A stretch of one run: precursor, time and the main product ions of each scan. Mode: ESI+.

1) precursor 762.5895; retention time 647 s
192.0228|26;240.1567|36;245.1149|35;264.1163|27;271.2311|32;291.2039|27;307.1354|35;352.1425|34;362.1900|44;380.1967|34;400.2357|25;408.1951|42;420.2573|24;425.0633|28;426.2084|39;427.2133|26;443.0177|30;446.2636|41;446.3255|24;474.3300|25;494.3077|33;494.3499|68;532.4115|34;534.0810|24;538.3402|116;539.3398|29;541.0548|25;550.4231|36;606.4729|73;632.4479|39;650.4670|213;650.5792|24;651.4678|88;660.5259|35;729.5175|25;762.5870|999

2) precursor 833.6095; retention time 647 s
147.0608|42;166.1062|57;167.0527|44;186.7932|45;191.9484|61;221.0755|52;222.0898|43;226.0427|52;239.0907|150;249.0818|49;267.0108|44;267.0909|118;283.0864|51;285.0671|50;285.0962|249;286.0995|49;287.0956|44;299.0604|176;325.0197|55;341.0107|51;344.9866|103;355.0692|152;356.0747|133;415.0384|85;430.0731|44;475.9988|52;477.2111|47;483.0080|47;501.0121|43;661.4509|46;674.9954|46;719.4806|45;773.5938|145;789.9659|53;831.5911|271;833.6112|999

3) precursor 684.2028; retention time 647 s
147.0680|201;149.0576|258;207.0284|181;221.0861|606;225.0412|439;226.0351|103;239.0550|211;239.0913|373;242.0876|101;266.9990|219;281.0528|226;283.0445|116;285.0076|158;286.0062|140;295.1044|124;299.0590|216;341.0179|775;341.0666|123;342.0159|224;343.0133|182;355.0122|96;355.0643|421;356.0604|133;357.0592|155;359.0305|826;360.0179|404;361.0253|178;400.9815|190;414.9807|97;418.9880|140;429.0919|999;430.0896|240;431.0811|386;475.0010|143;491.0596|98;684.2128|105

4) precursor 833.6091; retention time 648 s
147.0670|53;149.0453|77;167.0557|102;193.0753|70;221.0867|79;222.0778|84;223.1100|79;239.0982|54;240.1174|68;267.0810|387;268.0846|115;283.0441|58;285.0947|279;286.1004|114;341.0172|63;355.0767|272;356.0156|58;356.0720|68;374.0728|56;391.2849|61;416.0614|80;429.0930|70;430.0856|58;431.0973|58;546.0496|60;599.0074|58;661.4449|80;673.5018|68;674.0729|58;721.4992|99;769.2736|61;773.5784|70;773.6331|61;774.6246|62;831.5981|188;833.6063|999

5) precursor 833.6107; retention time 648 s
200.1016|69;207.0940|53;221.0841|165;222.0767|129;223.0863|68;223.1250|66;225.0448|91;231.0645|53;239.0901|79;249.0730|155;257.0956|58;257.1319|57;267.0828|719;268.0938|123;281.0492|124;285.0078|64;285.0979|358;286.1004|138;299.0663|241;355.0777|199;358.0638|91;387.0952|63;391.2825|58;437.2239|70;550.3375|56;615.5903|58;661.4807|139;720.4911|83;721.4896|111;722.5101|81;747.2952|67;773.5835|234;774.5795|82;831.5964|215;831.6946|95;833.6202|999

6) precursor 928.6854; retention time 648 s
197.9811|51;224.1531|51;270.9643|55;289.1479|87;300.1603|48;301.0600|50;318.9594|57;362.1543|46;363.1625|60;363.9891|46;365.1667|42;374.2343|88;380.1743|41;407.0677|64;445.0704|77;456.9225|44;482.0074|74;496.9764|40;527.3023|43;575.1448|81;632.9656|70;636.1601|55;745.9026|42;747.9879|42;759.4783|40;868.6595|52;869.6794|69;872.6712|50;884.9907|50;888.7299|50;916.7289|50;917.0759|61;919.4363|50;926.3350|46;926.6764|98;928.6876|999

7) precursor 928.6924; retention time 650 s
107.9669|152;179.0630|79;238.9471|75;244.9839|55;269.9991|68;316.0439|69;361.1487|90;362.1673|92;366.1620|54;378.1573|56;378.2746|65;378.9868|85;380.1601|63;414.0184|50;431.0443|95;432.3030|56;474.9413|58;520.1880|88;569.9147|51;613.9941|110;644.4451|88;644.9830|67;705.3419|69;734.1282|90;757.5407|50;758.9660|61;795.3323|53;816.5358|54;819.0558|54;867.6877|49;868.6704|117;870.6602|90;901.9432|66;926.5833|53;926.6608|208;928.6849|999

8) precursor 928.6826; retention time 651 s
174.9479|386;202.9677|435;218.9592|527;219.1076|435;272.1103|331;273.0490|355;276.9258|423;291.8964|404;323.1076|533;330.8460|380;360.1369|533;360.1585|515;362.1508|999;363.1566|380;378.2654|374;391.2690|711;399.1555|441;410.1967|380;461.1456|447;463.0688|398;489.0285|466;593.3616|447;617.0858|496;636.6100|741;652.9967|386;675.4697|472;704.4169|386;794.0519|558;816.5765|423;868.2139|423;868.6738|729;881.7404|404;913.1337|380;924.7048|349;925.4821|515;926.6837|785

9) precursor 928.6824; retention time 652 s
128.9981|57;207.1354|52;226.9561|97;271.0061|73;305.1119|58;316.1618|53;318.1684|64;323.1148|55;341.0017|63;360.1452|79;361.1546|55;362.1803|75;363.0139|65;380.1727|95;414.9940|71;484.8945|53;495.0185|47;505.3424|58;530.9024|79;573.3995|55;586.9605|52;593.2900|54;640.4542|65;653.2864|66;656.4684|65;672.5239|63;827.0840|91;843.2007|47;867.6435|46;885.0823|48;913.6893|54;924.6698|65;925.5959|57;925.9577|59;926.6688|177;928.6900|999

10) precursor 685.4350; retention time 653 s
149.0491|181;173.0671|170;221.0752|171;222.0967|144;226.9391|110;230.9736|120;235.1565|215;242.9857|124;246.0014|227;248.0054|104;300.0551|96;326.9933|102;336.9677|106;340.9878|130;341.0335|249;342.0168|191;345.0374|108;358.0806|106;359.0395|177;380.9240|116;413.0101|116;463.0028|96;487.6939|160;542.9341|136;547.9702|183;550.9816|142;551.9668|120;585.5043|92;597.9965|152;615.0300|144;626.9813|92;629.4098|126;644.9802|90;682.2806|148;683.6094|108;685.4376|999

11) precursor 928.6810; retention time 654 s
200.9459|156;226.9834|90;249.9217|95;277.0981|105;281.0465|107;316.1137|151;343.0942|122;362.1382|209;362.1647|187;365.8156|92;393.1818|99;400.2380|157;410.9536|161;415.0837|119;444.2689|89;487.2607|122;563.7691|166;571.0215|107;593.0288|95;594.0238|110;608.9871|100;637.9991|141;675.2689|94;749.6804|114;755.5152|147;777.6667|122;778.0052|124;786.5181|99;794.5146|124;817.5396|110;868.7407|99;869.6456|130;925.5372|122;926.3636|135;926.6703|627;928.6678|999

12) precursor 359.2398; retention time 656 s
222.9746|72;231.0656|53;310.9597|59;312.1291|79;313.1899|128;359.2365|999

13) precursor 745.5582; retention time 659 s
125.0599|13;163.1416|13;202.9691|16;214.9913|19;220.9994|16;259.0109|18;277.0269|14;313.0697|12;336.9872|16;409.1726|39;460.2928|19;475.0070|10;476.3386|11;477.2609|12;521.3058|81;522.2514|19;522.3201|20;523.3201|22;540.2785|11;606.9823|16;612.4045|16;633.3690|27;633.4296|337;633.5380|12;633.9408|12;634.3672|22;634.4278|129;635.3916|11;635.4487|26;640.3782|11;668.9872|13;675.4595|12;700.9983|14;724.8073|12;743.5364|17;745.5523|999

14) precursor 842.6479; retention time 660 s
195.1373|271;240.0572|192;240.9079|164;279.1544|258;295.0987|202;301.7639|164;338.1330|236;351.2320|205;374.1114|177;406.2588|189;477.3242|340;480.9865|161;491.2273|164;505.2573|170;507.2678|158;583.7780|403;618.4233|164;637.0005|205;672.3923|154;703.8975|151;728.5063|205;728.5617|258;729.4955|208;730.5275|999;730.5667|602;731.5356|189;731.5758|214;735.3814|221;766.4647|151;771.6025|161;781.7308|173;798.0549|151;800.0399|205;801.0120|287;825.0754|170;840.6520|822

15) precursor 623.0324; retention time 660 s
127.9858|90;208.9606|57;212.9302|61;241.9479|123;257.1769|63;269.9365|122;290.9336|64;291.9345|64;291.9958|74;292.9186|67;317.2121|57;329.9529|61;331.9485|151;352.9485|59;353.9463|102;377.9524|69;392.9803|66;393.9697|295;394.9630|64;396.9571|64;413.9783|209;414.0194|88;415.9705|115;455.9886|236;475.9964|229;476.9424|58;477.9852|158;495.0068|94;539.9366|80;540.0062|920;541.0046|81;541.9961|67;558.0089|132;558.0688|92;586.0231|60;623.0320|999

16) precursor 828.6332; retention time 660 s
117.9591|56;190.9599|61;195.0108|53;207.1287|85;242.0058|54;265.0659|45;266.1382|60;301.0551|63;343.2131|50;368.9344|29;379.3268|42;383.0387|57;391.2768|293;392.2552|83;392.2814|49;418.9864|42;440.3617|39;466.1487|53;500.1767|63;528.9101|53;554.9713|47;575.4301|213;586.9768|59;625.2140|38;652.9834|63;663.0032|56;716.5157|120;721.2618|37;765.8835|31;788.9935|29;792.0206|41;824.5309|31;825.0438|55;826.5864|45;826.7119|36;828.6351|999

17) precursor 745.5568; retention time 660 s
119.9557|11;123.1130|10;175.0065|9;189.0478|14;189.0703|10;216.9243|9;279.0066|8;296.9092|9;385.0473|8;407.7305|10;409.1785|41;413.0055|8;440.9826|9;460.2627|9;474.2568|8;476.0234|15;503.3049|10;518.9836|8;521.3095|132;522.2994|12;522.3652|16;523.3167|12;581.1084|10;607.2308|9;608.8791|8;633.4377|323;634.4362|108;635.4478|50;635.5546|8;675.2651|11;703.0242|9;743.4536|8;743.5081|14;743.5588|9;743.5893|13;745.5604|999

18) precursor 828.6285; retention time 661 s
135.1129|67;166.0882|54;167.0582|61;207.1296|80;213.9140|39;222.1139|77;222.1547|46;225.0531|95;249.0992|42;251.1070|46;265.9692|72;267.1698|82;321.1830|44;322.2157|56;324.8947|48;334.9737|58;349.2280|63;364.9814|44;391.2820|671;392.2876|214;423.1197|48;464.3171|112;480.3133|49;493.1586|56;506.3162|44;521.0009|40;575.4161|186;590.4460|50;599.3180|43;609.3736|44;758.6464|42;759.0651|54;767.9767|49;802.5497|59;825.3385|78;828.6331|999

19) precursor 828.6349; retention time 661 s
180.1101|39;194.1289|129;203.0681|54;207.1234|56;216.0992|56;222.1191|47;222.1619|64;232.1348|37;249.1207|33;267.1097|37;267.1528|66;288.9526|47;321.2139|32;322.2073|46;326.7674|35;330.1846|38;369.2191|38;378.2897|132;391.2339|46;391.2825|763;392.2812|210;406.1627|32;463.2942|43;470.0403|35;482.3403|45;564.5599|35;575.4313|111;576.4192|37;576.5593|33;586.3758|54;716.5057|54;718.5292|38;761.6062|35;785.9683|37;822.4501|33;828.6400|999

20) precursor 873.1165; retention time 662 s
147.1154|139;169.0792|93;229.9288|153;256.9546|96;278.9506|201;287.9058|64;336.9216|70;340.2688|57;410.9090|101;418.9665|83;419.0701|76;461.0297|91;499.1893|89;499.3434|89;502.0300|84;512.0468|175;534.8655|58;590.9545|110;599.4661|124;603.4172|79;610.4658|167;610.5279|52;643.9855|138;667.5051|163;695.5215|88;697.1368|65;702.0734|148;722.9518|95;736.9626|112;791.9996|98;807.0596|108;817.7314|89;832.8172|100;870.5804|122;871.5681|136;873.1184|999

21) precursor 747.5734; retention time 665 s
158.9616|14;228.9272|14;240.9639|16;243.2079|12;249.9007|13;251.0137|13;296.9966|13;317.1738|14;324.2687|15;352.2304|16;367.1204|21;406.0435|12;414.2841|11;442.8537|12;488.0926|13;505.3167|18;521.3239|33;522.3110|16;523.3323|77;524.3255|13;561.1124|11;570.2964|15;589.4475|15;611.9899|14;633.4324|152;634.4389|61;635.4490|141;636.4667|46;637.4572|18;679.0173|14;725.4945|13;725.8328|13;744.4844|17;745.2380|12;745.5568|551;747.5723|999

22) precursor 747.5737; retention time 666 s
120.9781|6;217.1028|6;220.1056|7;241.0699|7;269.0540|9;295.9923|6;324.9833|6;346.9462|6;368.2297|6;378.9996|9;393.1964|11;411.1910|7;475.1267|6;505.3255|14;507.0526|5;521.3169|5;522.3235|8;523.3248|43;524.3320|22;525.3533|7;543.0085|5;580.9671|8;633.4341|37;634.4509|12;635.1470|6;635.4506|187;635.5633|15;636.4549|62;637.4543|13;687.6123|6;743.5154|9;745.3652|6;745.5560|89;745.6454|6;745.8375|6;747.5770|999

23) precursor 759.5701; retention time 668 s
133.9798|123;135.0832|174;158.9577|153;168.9925|127;181.9471|183;217.0909|155;222.1610|161;259.1716|90;307.1461|116;325.2155|149;328.2391|108;345.1507|192;383.0028|144;394.0420|144;407.1919|114;414.9367|151;423.0611|103;520.3732|162;527.0034|88;569.0468|99;570.1556|138;575.4238|110;620.5287|140;649.4544|131;652.9914|162;655.5332|97;685.5344|170;690.0845|105;694.0792|120;698.5703|129;701.5181|106;701.5473|121;703.5735|90;756.6032|120;756.6400|125;759.5759|999

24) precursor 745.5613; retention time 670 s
169.0832|19;175.0285|30;194.9974|26;200.9756|24;267.1202|23;366.3003|25;404.9717|30;409.1855|38;413.1261|19;421.1615|18;457.1227|22;459.3110|23;461.2032|18;467.0332|29;503.3106|34;505.3217|20;521.3207|63;522.3150|57;524.3259|30;525.1055|21;539.2247|18;544.9350|21;578.1430|22;602.4473|18;633.3152|21;633.4283|248;633.8221|35;634.4354|77;635.4407|109;636.4482|41;661.1011|25;674.5496|19;727.0246|18;739.0672|17;743.5103|35;745.5587|999

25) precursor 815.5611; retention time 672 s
129.9751|168;132.9824|175;184.8863|133;259.1047|145;299.1851|183;311.0050|77;341.0297|137;426.9519|125;452.2407|143;461.0417|91;485.0580|98;542.2011|162;634.4287|118;635.4485|424;669.4481|187;679.4621|106;693.0242|120;704.9575|102;725.4993|133;733.1232|145;741.6778|114;745.5599|258;746.5674|168;747.5776|999;748.4960|114;748.5735|733;748.7953|164;749.5786|228;757.5820|187;761.5693|114;767.4902|87;768.4498|106;777.0225|108;812.8278|54;813.4926|137;813.6256|187

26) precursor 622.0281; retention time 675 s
127.9826|12;129.0052|11;191.9610|12;205.9819|12;206.9715|20;225.9335|11;239.9945|14;269.9357|15;274.9286|11;275.9391|11;283.0256|12;287.9491|17;289.9500|22;290.9221|16;329.9644|16;331.9537|24;351.9529|13;371.9777|18;393.9672|41;395.9648|15;412.9734|11;415.9692|21;416.9512|12;455.2245|11;455.9906|24;475.9928|37;477.9352|11;477.9944|65;479.9888|12;540.0037|170;541.0125|20;558.0229|103;602.0353|14;619.3733|17;620.3580|22;622.0314|999

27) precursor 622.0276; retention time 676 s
168.0044|15;176.0677|12;188.9968|13;265.9577|12;267.9308|13;289.9453|18;310.9970|12;311.9530|12;318.1634|11;329.9531|15;331.9479|27;333.9413|13;348.9734|14;351.9581|15;358.1059|13;393.8998|14;393.9637|20;415.9775|16;455.9947|35;457.9788|22;461.3502|15;474.0284|12;476.0056|54;477.9821|36;478.0598|13;479.0249|16;539.9396|14;540.0065|182;541.0038|33;558.0145|53;590.0637|12;602.0286|18;619.2128|12;619.3524|18;620.4025|11;622.0267|999

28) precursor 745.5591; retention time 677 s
117.9594|113;129.9850|63;149.0552|83;313.1831|83;314.9450|106;353.0981|113;397.1344|95;409.1639|99;410.1914|72;449.1358|42;470.2102|80;471.3650|67;503.0380|82;521.2965|80;525.1842|109;530.0374|75;542.9965|80;545.9642|79;551.5049|99;591.2778|55;617.4417|53;618.5169|100;630.8849|76;633.4361|241;633.8541|40;635.4672|95;637.0533|55;651.0235|67;700.1345|95;707.0446|52;723.9739|83;738.1312|60;742.3904|80;743.2906|70;743.5244|536;745.5636|999

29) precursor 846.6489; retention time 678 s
117.9564|97;139.1152|71;161.0208|91;172.9768|68;190.0058|83;205.0434|151;236.9073|81;243.9862|148;252.1294|73;270.8816|79;319.9934|114;346.9813|71;417.0228|63;463.2803|69;510.2791|74;511.0681|144;529.2524|78;530.3867|99;561.3802|118;587.5473|67;604.4944|74;629.0547|86;688.0962|123;707.0350|114;710.9713|98;731.0355|72;735.5292|132;746.5206|76;779.0225|79;811.6844|70;817.5620|76;843.5615|176;844.5150|117;844.5627|104;845.0393|116;846.6472|999

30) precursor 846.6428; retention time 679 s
149.0409|53;173.0174|42;210.0733|42;221.0790|41;226.9529|51;240.9619|58;254.9913|62;286.8349|41;319.2273|68;336.9774|50;347.9611|48;351.2080|40;363.1474|47;380.9727|39;388.2453|58;413.0703|74;449.7953|56;472.9944|39;507.2646|43;517.1274|39;521.3068|83;530.0389|62;604.4447|115;605.4534|54;609.2120|41;625.1503|54;645.4372|47;734.5228|89;735.5469|73;764.0039|54;842.6599|47;843.2137|42;844.5565|87;844.6109|44;844.6545|56;846.6486|999

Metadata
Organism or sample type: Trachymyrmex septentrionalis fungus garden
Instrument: maXis
Study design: Fungus garden extracts from Trachymyrmex septentrionalis ant colonies were profiled by LC-MS/MS to test an ion identity networking workflow. The design is observational across colonies, with methanol blanks and a standard mix.
Preparation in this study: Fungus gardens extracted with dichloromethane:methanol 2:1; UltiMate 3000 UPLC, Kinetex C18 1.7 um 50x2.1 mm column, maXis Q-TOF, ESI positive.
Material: fungus garden
Latitude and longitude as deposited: 34.92 N, 79.35 W
Extract: dichloromethane-methanol 2:1
Method: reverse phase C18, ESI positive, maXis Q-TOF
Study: IIN - Fungus-growing T. septentrionalis Gardens Extracts LC-MS/MS
